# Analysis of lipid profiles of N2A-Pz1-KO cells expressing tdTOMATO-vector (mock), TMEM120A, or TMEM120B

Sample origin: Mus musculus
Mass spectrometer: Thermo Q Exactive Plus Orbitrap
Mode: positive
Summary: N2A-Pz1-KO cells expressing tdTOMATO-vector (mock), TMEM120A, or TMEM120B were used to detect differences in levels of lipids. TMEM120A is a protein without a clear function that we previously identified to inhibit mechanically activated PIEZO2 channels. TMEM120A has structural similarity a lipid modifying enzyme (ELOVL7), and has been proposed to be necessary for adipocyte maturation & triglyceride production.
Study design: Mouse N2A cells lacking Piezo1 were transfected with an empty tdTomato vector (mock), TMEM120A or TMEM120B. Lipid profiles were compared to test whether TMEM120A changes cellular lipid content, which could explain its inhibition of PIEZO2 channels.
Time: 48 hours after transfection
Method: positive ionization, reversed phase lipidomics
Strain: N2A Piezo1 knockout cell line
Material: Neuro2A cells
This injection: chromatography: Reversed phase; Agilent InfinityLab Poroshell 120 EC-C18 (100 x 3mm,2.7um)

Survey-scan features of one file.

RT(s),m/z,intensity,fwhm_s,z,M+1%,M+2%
815,1506.1400,9.2e5,13,-,-,-
815,1411.1273,7.1e5,9,1,50,-
815,821.6724,5.2e5,11,-,-,-
815,1440.0961,3.1e5,5,1,89,-
815,444.4043,2.5e5,9,-,-,-
816,796.5827,1.3e6,10,-,-,-
816,892.3205,1.2e6,7,1,51,-
816,1526.1495,7.4e5,10,1,91,-
816,861.6672,6.0e5,6,-,-,-
816,1484.1027,2.6e5,4,-,-,-
816,1468.9233,1.6e6,8,1,85,52
816,826.5944,6.8e5,10,-,-,-
816,746.0611,6.1e5,5,-,-,-
816,382.4037,5.5e5,10,-,-,-
816,1486.9529,4.9e5,9,-,-,-
816,937.6559,3.8e5,5,-,-,-
816,1182.7904,3.1e5,6,-,-,-
817,1568.1561,1.4e6,16,1,115,-
817,1507.1463,1.1e6,10,1,66,-
817,769.5450,7.9e5,6,-,-,-
817,1462.1554,6.9e5,7,1,83,-
817,919.6248,3.5e5,9,-,-,-
818,1500.0953,8.4e5,12,1,94,-
818,311.3302,2.7e5,6,-,-,-
819,1532.1579,1.5e6,6,1,83,-
819,752.5796,1.4e6,9,-,-,-
819,842.6237,9.7e5,13,-,-,-
819,759.0702,8.7e5,6,1,45,-
819,728.6027,5.9e5,10,-,-,-
819,802.5945,4.7e5,11,-,-,-
819,274.0915,3.8e5,4,-,-,-
819,292.1020,3.2e5,5,-,-,-
820,1265.8446,1.4e6,11,1,88,37
820,1138.3557,9.7e5,3,-,-,-
820,1491.1839,6.3e5,8,-,-,-
820,1595.1749,6.3e5,26,-,-,-
820,936.6523,5.6e5,10,-,-,-
820,1138.8574,5.5e5,6,-,-,-
820,750.5696,3.9e5,6,2,99,-
820,1580.2201,1.5e6,10,1,133,-
820,1528.1677,1.3e6,6,1,124,-
820,1151.3633,1.2e6,6,2,106,-
820,692.5229,1.1e6,13,1,63,-
820,633.4260,9.4e5,5,2,71,-
820,773.0794,7.7e5,6,-,-,-
820,1503.1152,5.3e5,18,-,-,-
820,1477.1002,4.0e5,11,-,-,-
821,818.6054,1.2e6,14,1,62,-
821,843.6264,6.8e5,10,-,-,-
821,798.5400,6.7e5,6,-,-,-
821,1509.1609,5.3e5,10,-,-,-
821,1165.7648,5.2e5,8,-,-,-
821,1551.1185,4.7e5,6,-,-,-
821,664.5270,4.4e5,18,-,-,-
821,752.5498,4.3e5,6,-,-,-
821,399.2501,2.9e5,25,-,-,-
822,1196.8237,1.6e6,6,-,-,-
822,822.5998,7.3e5,10,1,54,-
822,761.2467,6.5e5,10,-,-,-
822,1559.1783,6.0e5,6,-,-,-
822,1511.1230,4.8e5,8,-,-,-
823,760.5276,1.6e6,11,-,-,-
823,836.6925,6.7e5,7,-,-,-
823,813.6082,5.9e5,9,-,-,-
823,217.1067,4.8e5,14,-,-,-
823,760.8082,3.9e5,6,-,-,-
824,1582.2229,7.1e5,14,-,-,-
824,759.9171,5.4e5,13,-,-,-
824,1607.2368,5.3e5,10,-,-,-
824,1550.1883,1.3e6,10,-,-,-
824,1486.1201,7.2e5,8,1,88,-
825,760.2539,1.4e6,9,1,49,-
825,777.3628,1.4e6,6,-,-,-
825,1594.1694,7.4e5,25,-,-,-
825,1543.5834,7.2e5,9,-,-,-
825,1492.1740,6.3e5,11,1,80,-
825,835.6878,6.0e5,13,-,-,-
825,495.4403,5.5e5,12,-,-,-
825,560.5008,5.0e5,10,-,-,-
825,360.1799,4.4e5,5,-,-,-
825,760.8670,3.1e5,7,-,-,-
826,751.5464,1.3e6,14,-,-,-
826,1164.8727,9.5e5,10,2,90,-
826,779.5978,5.1e5,10,-,-,-
826,1462.1191,4.3e5,4,-,-,-
827,785.0837,1.6e6,11,-,-,-
827,745.6211,1.0e6,11,-,-,-
827,874.7075,9.3e5,13,-,-,-
827,799.2597,7.1e5,8,-,-,-
827,786.3160,5.3e5,11,-,-,-
827,379.2514,4.8e5,18,-,-,-
827,756.5895,3.9e5,12,-,-,-
827,304.2475,3.8e5,4,-,-,-
827,760.9676,3.7e5,10,-,-,-
827,762.5259,3.0e5,6,-,-,-
827,776.5576,8.9e5,10,1,64,-
827,1554.1840,7.4e5,6,1,107,-
827,1502.1103,6.4e5,18,-,-,-
827,254.2837,5.5e5,15,-,-,-
827,1558.1740,5.4e5,7,-,-,-
827,492.4043,5.2e5,5,-,-,-
828,1571.1800,1.7e6,14,-,-,-
828,787.5647,1.3e6,15,-,-,-
828,1606.2332,7.0e5,7,-,-,-
828,798.0926,7.0e5,10,-,-,-
828,343.1535,5.3e5,14,-,-,-
828,639.6394,4.1e5,11,-,-,-
828,1620.1943,3.0e5,9,-,-,-
829,760.2549,1.5e6,8,-,-,-
829,1596.1902,1.3e6,10,1,85,-
829,288.2892,4.6e5,13,-,-,-
829,332.1486,2.6e5,3,-,-,-
830,777.2975,1.7e6,11,-,-,-
830,873.7043,1.4e6,13,-,-,-
830,1552.1292,1.3e6,6,1,75,-
830,448.3264,9.8e5,18,-,-,-
830,1512.1358,9.7e5,9,1,64,-
830,860.6160,9.4e5,13,1,65,-
830,1522.6044,8.7e5,10,-,-,-
830,1534.1746,8.5e5,4,1,96,-
830,818.3413,5.1e5,10,-,-,-
830,819.6585,4.1e5,6,-,-,-
830,1519.1891,3.7e5,5,-,-,-
831,1576.2052,5.1e5,7,-,-,-
831,1454.1499,4.1e5,8,1,127,-
831,733.2733,3.1e5,5,-,-,-
831,771.6347,3.1e5,5,-,-,-
831,789.3351,1.3e6,10,-,-,-
831,1598.2026,1.1e6,10,-,-,-
831,1560.1901,1.1e6,6,1,97,52
831,949.2834,9.4e5,12,-,-,-
831,564.5347,9.0e5,10,-,-,-
831,1578.1455,8.2e5,10,1,105,74
831,721.5476,5.4e5,10,-,-,-
831,845.6730,3.3e5,6,-,-,-
831,550.6280,3.1e5,6,-,-,-
831,366.2634,2.5e5,10,-,-,-
832,1440.1708,1.3e6,7,1,73,-
832,848.6369,9.8e5,6,1,49,-
832,1488.1334,8.5e5,14,1,80,-
832,808.6421,7.3e5,12,1,62,-
832,1513.0996,5.5e5,10,-,-,-
832,804.6108,5.5e5,16,-,-,-
832,807.6948,5.0e5,10,-,-,-
832,521.4561,3.3e5,5,-,-,-
833,814.5342,6.6e5,14,1,66,-
833,765.0878,5.2e5,8,-,-,-
833,360.1801,4.4e5,10,-,-,-
833,399.2501,4.4e5,11,-,-,-
833,870.6563,3.5e5,13,-,-,-
833,372.3184,2.4e5,10,-,-,-
834,1529.1311,1.5e6,9,1,115,-
834,834.6568,7.5e5,5,-,-,-
834,791.3417,6.9e5,13,-,-,-
834,821.7104,6.2e5,10,-,-,-
834,846.6764,3.7e5,7,-,-,-
835,1557.2016,1.0e6,12,-,-,-
835,870.6206,5.9e5,9,-,-,-
835,1536.0977,5.7e5,9,1,83,90
835,1311.8509,4.6e5,6,-,-,-
835,544.4932,4.3e5,10,-,-,-
835,1490.1898,3.7e5,8,-,-,-
835,282.2786,3.3e5,7,-,-,-
835,1641.5699,1.2e6,7,1,63,-
835,864.6318,1.2e6,9,1,57,-
835,1464.1337,9.3e5,6,1,73,-
835,818.5692,9.2e5,10,1,51,-
835,621.9733,2.5e5,7,-,-,-
836,540.5348,1.4e6,10,1,36,-
836,1491.1527,1.0e6,8,-,-,-
836,1539.1539,8.9e5,7,-,-,-
836,792.5884,5.5e5,8,-,-,-
836,1581.1616,4.9e5,17,-,-,-
836,638.6552,4.4e5,8,-,-,-
836,1514.1052,3.2e5,6,-,-,-
837,678.5424,1.4e6,13,1,34,-
837,816.5511,7.2e5,7,-,-,-
837,1521.2025,6.8e5,6,-,-,-
838,905.3519,1.3e6,9,-,-,-
838,1516.1583,1.2e6,8,-,-,-
838,815.6249,9.9e5,10,-,-,-
838,747.5630,8.9e5,10,-,-,-
838,612.6396,7.7e5,8,-,-,-
838,452.4821,6.7e5,7,-,-,-
838,824.6149,6.7e5,10,-,-,-
838,1337.8656,6.2e5,7,-,-,-
838,1583.2156,4.5e5,6,-,-,-
838,650.0050,3.6e5,6,-,-,-
838,500.3708,2.6e5,8,-,-,-
839,582.5088,1.2e6,11,1,57,-
839,626.6553,1.1e6,7,1,43,-
839,1540.1631,1.1e6,8,-,-,-
839,833.7095,1.0e6,9,1,55,-
839,1741.5622,8.4e5,7,1,63,-
839,1538.1506,8.4e5,10,-,-,-
839,898.2501,6.3e5,10,-,-,-
839,480.3081,6.2e5,8,-,-,-
839,766.6113,3.8e5,6,-,-,-
839,228.2318,3.7e5,8,-,-,-
839,804.6582,3.5e5,7,-,-,-
